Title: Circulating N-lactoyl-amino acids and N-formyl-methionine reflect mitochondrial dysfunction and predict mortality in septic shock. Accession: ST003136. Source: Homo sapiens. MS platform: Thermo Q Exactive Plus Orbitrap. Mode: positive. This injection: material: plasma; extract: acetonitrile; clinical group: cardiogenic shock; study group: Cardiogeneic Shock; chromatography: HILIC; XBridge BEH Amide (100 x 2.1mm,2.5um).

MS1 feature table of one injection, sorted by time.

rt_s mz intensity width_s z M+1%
173 226.107 4.1e4 17 - -
173 187.063 3.9e4 21 - -
173 346.131 3.6e4 27 - -
173 131.068 3.4e4 25 - -
174 201.102 6.8e5 20 1 13
174 101.017 5.5e5 35 1 4
174 205.097 4.3e5 20 1 11
174 159.092 3.1e5 15 - -
174 245.186 2.0e5 16 - -
174 947.023 1.5e5 32 - -
174 414.300 7.7e4 38 - -
174 585.270 6.9e4 11 1 36
174 315.134 6.7e4 32 - -
174 433.222 6.2e4 23 1 32
174 266.106 4.6e4 17 - -
174 132.081 4.4e4 16 - -
174 523.288 4.1e4 17 - -
174 276.196 3.9e4 16 - -
174 130.050 3.7e4 21 - -
174 290.269 3.5e4 50 - -
174 108.056 3.5e4 29 - -
174 194.102 3.4e4 20 - -
174 496.303 3.2e4 11 - -
176 229.097 5.1e5 20 1 14
176 305.161 4.0e5 28 1 18
176 584.258 2.2e5 26 - -
176 479.229 1.9e5 23 1 34
176 180.066 7.7e4 14 - -
176 100.039 6.6e4 11 - -
176 518.317 4.8e4 20 2 39
176 723.120 4.6e4 11 - -
176 364.142 4.4e4 18 - -
176 522.077 4.4e4 13 - -
176 336.120 3.9e4 6 - -
176 174.055 3.3e4 15 - -
177 130.065 3.0e5 23 - -
177 292.165 2.6e5 17 1 14
177 450.322 2.2e5 38 - -
177 112.051 1.8e5 14 - -
177 143.082 1.0e5 12 - -
177 248.105 8.0e4 16 - -
177 515.189 7.7e4 7 - -
177 230.140 7.1e4 78 - -
177 278.150 4.9e4 13 - -
177 245.092 3.6e4 5 - -
177 926.332 3.5e4 17 - -
177 139.988 3.4e4 22 - -
178 122.081 8.2e5 23 1 5
178 154.061 5.4e5 11 1 5
178 286.103 4.2e5 11 1 13
178 359.124 2.5e5 14 1 13
178 166.072 2.3e5 11 - -
178 293.147 1.7e5 17 1 13
178 953.031 1.3e5 10 1 47
178 386.124 1.2e5 15 1 23
178 432.310 1.1e5 36 - -
178 514.975 9.6e4 10 - -
178 105.034 5.6e4 20 - -
178 162.058 5.3e4 25 - -
178 457.161 3.9e4 14 - -
178 195.076 3.9e4 16 - -
178 303.095 3.8e4 7 - -
178 281.113 3.4e4 10 - -
178 402.098 3.3e4 11 - -
178 187.108 3.3e4 11 - -
179 151.061 7.9e5 11 1 6
179 114.091 4.7e5 21 - -
179 499.001 3.9e5 10 1 21
179 283.104 3.6e5 11 1 12
179 215.070 2.0e5 9 - -
179 125.071 1.9e5 29 - -
179 534.316 9.6e4 9 - -
179 430.161 8.6e4 12 - -
179 288.087 8.3e4 14 - -
179 289.071 6.9e4 19 - -
179 375.098 5.8e4 12 - -
179 330.098 5.6e4 12 - -
179 155.070 5.2e4 25 - -
179 203.089 5.0e4 12 - -
179 975.013 4.9e4 6 1 51
179 214.073 4.7e4 7 - -
179 334.137 4.6e4 10 - -
179 135.092 4.6e4 15 - -
179 120.044 4.2e4 14 - -
179 780.551 3.9e4 17 - -
179 210.114 3.8e4 7 - -
179 302.103 3.8e4 11 - -
179 745.101 3.6e4 5 - -
179 101.035 3.4e4 19 - -
179 344.114 3.4e4 9 - -
179 264.054 3.4e4 11 - -
180 136.062 1.4e5 12 - -
180 472.303 9.8e4 12 1 33
180 101.071 6.8e4 83 - -
180 540.330 6.3e4 20 - -
180 173.078 5.8e4 9 - -
180 147.113 3.4e4 8 - -
180 193.108 3.3e4 10 - -
182 305.086 7.1e5 9 1 10
182 308.085 5.5e5 9 1 12
182 321.059 2.3e5 9 1 12
182 246.108 2.0e5 10 - -
182 341.157 1.9e5 11 1 11
182 291.072 1.6e5 9 1 13
182 145.076 1.2e5 15 - -
182 265.116 6.6e4 15 - -
182 312.126 5.7e4 12 - -
182 605.236 5.6e4 11 - -
182 315.087 4.3e4 17 - -
182 188.054 3.9e4 9 - -
182 261.057 3.7e4 9 - -
182 117.102 3.7e4 29 - -
184 144.928 6.0e4 8 - -
186 132.987 2.7e5 11 - -
186 128.954 2.4e5 6 - -
186 269.126 1.9e5 6 1 13
186 107.967 1.5e5 9 - -
186 135.997 6.5e4 22 - -
186 441.124 5.4e4 5 - -
186 227.029 5.1e4 8 - -
186 173.005 3.7e4 8 - -
186 257.149 3.7e4 9 - -
187 305.197 4.5e5 9 1 17
187 200.054 2.5e5 6 - -
187 174.103 2.4e5 7 1 10
187 104.992 1.9e5 11 - -
187 160.025 1.3e5 5 - -
187 562.845 6.4e4 16 - -
187 157.097 4.5e4 10 - -
187 285.100 3.6e4 5 - -
188 80.948 4.3e5 5 - -
188 181.010 4.0e5 5 - -
188 182.104 1.1e5 6 - -
188 146.060 1.0e5 10 - -
188 311.040 7.4e4 5 - -
188 188.176 7.3e4 27 - -
188 202.086 7.0e4 23 - -
188 247.134 6.5e4 6 - -
188 308.184 4.2e4 23 - -
188 286.185 3.6e4 9 - -
189 273.084 4.1e5 5 - -
189 584.356 2.1e5 18 2 56
189 195.099 1.7e5 7 - -
189 325.017 1.6e5 5 - -
189 226.069 1.1e5 5 - -
189 481.067 7.1e4 5 - -
189 267.009 6.5e4 7 - -
190 257.113 4.2e5 8 - -
190 251.101 2.9e5 6 - -
190 114.046 2.9e5 14 - -
190 96.922 2.6e5 9 - -
190 82.945 2.4e5 15 - -
190 149.023 2.0e5 38 - -
190 186.076 1.9e5 6 - -
190 360.166 1.6e5 5 - -
190 267.059 1.5e5 5 - -
190 396.162 1.3e5 6 - -
190 248.059 1.1e5 10 - -
190 99.066 4.5e4 28 - -
192 114.054 8.3e5 14 - -
192 672.408 6.2e5 11 2 70
192 245.077 4.9e5 5 - -
192 628.382 4.5e5 12 2 65
192 370.172 3.9e5 8 - -
192 606.369 3.5e5 14 2 58
192 124.087 3.5e5 83 - -
192 193.163 3.4e5 5 - -
192 360.203 3.3e5 6 1 24
192 568.096 1.5e5 7 - -
192 408.179 5.6e4 5 - -
193 650.395 6.9e5 9 2 47
193 152.022 5.4e5 9 - -
193 483.634 2.7e5 11 3 52
193 86.071 2.6e5 5 - -
194 371.167 3.4e5 9 - -
194 468.959 1.4e5 12 - -
194 196.865 8.9e4 11 - -
195 332.243 7.8e5 11 1 19
195 114.733 6.6e5 11 - -
195 258.108 1.8e5 7 - -
195 274.201 1.2e5 7 - -
195 170.092 1.1e5 13 - -
195 450.201 9.4e4 7 - -
196 716.434 6.7e5 13 2 54
196 113.405 6.4e5 12 - -
196 694.422 6.2e5 12 2 57
196 738.447 5.3e5 13 2 79
196 339.141 4.5e5 8 - -
196 112.050 2.8e5 11 - -
196 155.093 2.8e5 8 - -
196 99.043 2.7e5 12 - -
196 782.473 2.1e5 12 2 74
196 97.076 8.7e4 14 - -
197 101.017 6.0e5 13 - -
197 760.461 4.0e5 8 2 70
197 512.985 3.9e5 14 3 72
197 498.309 2.9e5 9 3 101
197 542.336 2.8e5 18 3 112
197 279.131 2.1e5 8 - -
197 804.485 1.5e5 8 2 105
197 71.048 1.3e5 11 - -
197 213.134 1.1e5 8 - -
197 826.500 1.0e5 13 2 81
197 92.037 8.7e4 17 - -
199 113.405 5.4e5 8 - -
199 527.661 3.9e5 13 3 68
199 848.511 1.1e5 11 - -
200 557.011 2.8e5 13 3 68
200 226.082 2.1e5 12 - -
201 114.056 5.9e5 13 - -
201 284.185 1.4e5 15 - -
201 558.014 1.0e5 8 - -
201 79.449 8.0e4 6 - -
202 146.081 2.7e5 9 - -
202 571.687 1.6e5 16 3 97
203 130.159 8.4e4 48 - -
203 79.006 8.1e4 7 - -
203 543.338 5.6e4 5 - -
205 312.130 3.3e5 10 - -
205 180.088 1.1e5 9 - -
205 240.071 7.8e4 22 - -
205 156.077 7.1e4 9 - -
205 122.096 6.2e4 19 - -
205 71.060 4.0e4 26 - -
205 88.112 3.7e4 27 - -
206 115.050 9.0e5 9 1 4
206 278.069 2.0e5 10 - -
206 160.133 1.9e5 16 - -
206 586.362 1.7e5 16 3 65
206 181.061 1.4e5 11 - -
206 229.082 1.3e5 9 - -
206 137.071 1.2e5 39 - -
206 142.086 1.1e5 10 - -
206 272.186 1.1e5 11 - -
206 133.050 7.4e4 8 - -
206 243.127 6.3e4 8 - -
206 572.355 6.2e4 12 - -
206 210.134 5.7e4 7 - -
206 784.583 3.9e4 10 - -
206 870.526 3.9e4 10 2 105
206 103.013 3.5e4 16 - -
207 100.112 9.2e5 6 1 8
207 223.096 9.8e4 10 - -
207 601.037 7.6e4 14 3 116
207 615.714 6.7e4 10 3 101
207 157.061 6.6e4 10 - -
207 181.086 5.7e4 10 - -
207 97.028 5.7e4 8 - -
207 83.086 5.0e4 5 - -
207 152.057 4.8e4 8 - -
207 254.118 4.5e4 9 - -
207 138.066 3.4e4 16 - -
208 101.017 6.5e5 18 - -
208 125.164 4.6e5 4 - -
208 179.147 1.3e5 5 - -
208 164.057 5.9e4 11 - -
208 313.983 4.3e4 18 - -
208 585.271 3.9e4 6 - -
210 159.051 1.3e5 8 - -
210 120.011 1.3e5 31 - -
210 139.050 1.3e5 10 - -
210 257.149 8.3e4 10 - -
210 230.140 6.1e4 41 - -
210 122.024 4.1e4 6 - -
210 259.093 3.9e4 9 - -
210 87.092 3.8e4 11 - -
211 258.109 4.6e5 10 1 10
211 143.082 7.7e4 15 - -
211 224.128 4.6e4 11 - -
211 128.143 4.2e4 5 - -
212 102.128 1.6e5 8 - -
212 110.071 7.3e4 18 - -
212 377.145 3.8e4 9 - -
212 113.107 3.7e4 9 - -
212 99.044 3.4e4 20 - -
214 150.113 7.8e5 8 1 6
214 126.066 4.6e5 8 - -
214 603.292 2.8e5 5 1 35
214 621.303 1.7e5 5 1 35
214 79.672 9.7e4 11 - -
214 133.032 9.1e4 9 - -
214 416.316 8.2e4 8 - -
214 638.330 7.1e4 5 - -
214 285.027 5.7e4 8 - -
214 630.389 3.8e4 11 - -
214 98.984 3.4e4 16 - -
215 163.042 4.9e5 9 1 6
215 583.255 2.3e5 6 1 35
215 298.115 2.1e5 9 - -
215 154.072 1.8e5 10 - -
215 158.118 1.7e5 9 - -
215 581.308 8.1e4 4 - -
215 258.170 6.9e4 20 - -
215 337.274 6.6e4 9 - -
215 207.049 5.8e4 9 - -
215 599.318 5.6e4 5 - -
215 623.319 4.2e4 5 - -
216 579.293 2.4e5 5 - -
216 597.303 2.2e5 5 - -
216 112.051 2.1e5 8 - -
216 147.065 1.3e5 12 - -
216 167.091 1.1e5 11 - -
216 182.067 1.1e5 9 - -
216 197.128 8.4e4 9 - -
216 227.175 7.0e4 8 - -
216 112.112 5.7e4 10 - -
216 443.057 5.6e4 18 - -
216 244.093 5.2e4 9 - -
216 97.065 3.8e4 31 - -
217 129.055 7.4e4 15 - -
217 485.268 6.4e4 6 - -
217 83.049 4.4e4 16 - -
219 553.058 3.8e5 20 - -
219 509.335 1.5e5 5 - -
219 445.054 1.5e5 20 - -
219 259.104 1.3e5 9 - -
219 420.550 7.4e4 12 - -
219 192.069 7.4e4 13 - -
219 321.181 4.0e4 5 - -
219 141.999 3.8e4 7 - -
219 216.098 3.6e4 6 - -
220 432.311 6.3e5 6 1 29
220 395.047 5.7e5 21 - -
220 307.068 5.5e5 5 1 16
220 283.050 4.9e5 20 - -
220 414.300 4.3e5 6 1 21
220 344.041 2.9e5 21 - -
220 91.054 2.6e5 14 - -
220 464.191 2.4e5 5 - -
220 710.070 2.3e5 24 - -
220 555.055 2.1e5 20 - -
220 301.139 2.0e5 7 1 14
220 397.044 1.8e5 20 - -
220 245.150 1.8e5 6 - -
220 478.197 1.7e5 9 1 24
220 341.044 1.2e5 21 - -
220 283.008 1.1e5 8 - -
220 418.553 1.1e5 19 - -
220 78.784 1.0e5 16 - -
220 285.006 1.0e5 8 - -
220 419.552 1.0e5 17 - -
220 597.364 7.4e4 5 - -
220 392.050 6.4e4 18 - -
220 111.044 6.3e4 16 - -
220 715.091 5.8e4 11 - -
220 199.083 5.7e4 15 - -
220 181.072 5.6e4 11 - -
220 713.094 5.2e4 18 - -
220 142.061 4.8e4 33 - -
220 346.038 4.2e4 16 - -
220 471.557 4.0e4 11 - -
220 399.041 3.8e4 18 - -
220 421.549 3.8e4 16 - -
221 100.051 8.3e5 9 - -
221 280.154 6.7e5 7 1 16
221 243.134 5.8e5 10 1 11
221 450.047 5.0e5 19 - -
221 389.056 4.7e5 21 - -
221 319.165 4.5e5 7 1 17
221 181.038 3.0e5 21 - -
221 550.062 2.3e5 21 - -
221 219.076 1.9e5 6 - -
221 254.102 9.8e4 6 - -
221 190.097 6.3e4 6 - -
221 416.556 4.0e4 18 - -
221 630.420 3.9e4 5 - -
221 183.035 3.8e4 20 - -
222 179.040 9.7e5 21 - -
222 605.061 1.9e5 25 1 47
222 153.041 1.8e5 12 - -
222 148.043 1.5e5 6 - -
222 171.076 1.4e5 7 - -
222 874.074 1.4e5 19 1 78
222 872.076 9.4e4 22 - -
222 88.063 6.8e4 25 - -
222 366.548 5.9e4 19 - -
222 711.097 4.7e4 15 - -
222 108.081 4.6e4 5 - -
222 552.559 4.3e4 19 - -
222 155.081 4.2e4 25 - -
222 498.056 4.2e4 17 - -
222 980.080 3.3e4 18 - -
224 84.044 9.1e5 5 - -
224 240.102 8.6e5 10 1 17
224 248.092 7.7e5 5 1 15
224 129.066 5.8e5 6 - -
224 552.059 5.2e5 21 - -
224 247.108 5.2e5 5 - -
224 287.044 5.1e5 20 - -
224 147.076 5.1e5 5 - -
224 554.057 4.5e5 20 - -
224 136.076 3.1e5 5 - -
224 551.061 3.0e5 19 - -
224 304.129 2.9e5 6 - -
224 266.116 2.1e5 5 - -
224 339.048 2.0e5 20 - -
224 83.060 1.8e5 129 - -
224 232.043 1.7e5 20 - -
224 447.051 1.4e5 17 - -
224 101.071 1.4e5 45 - -
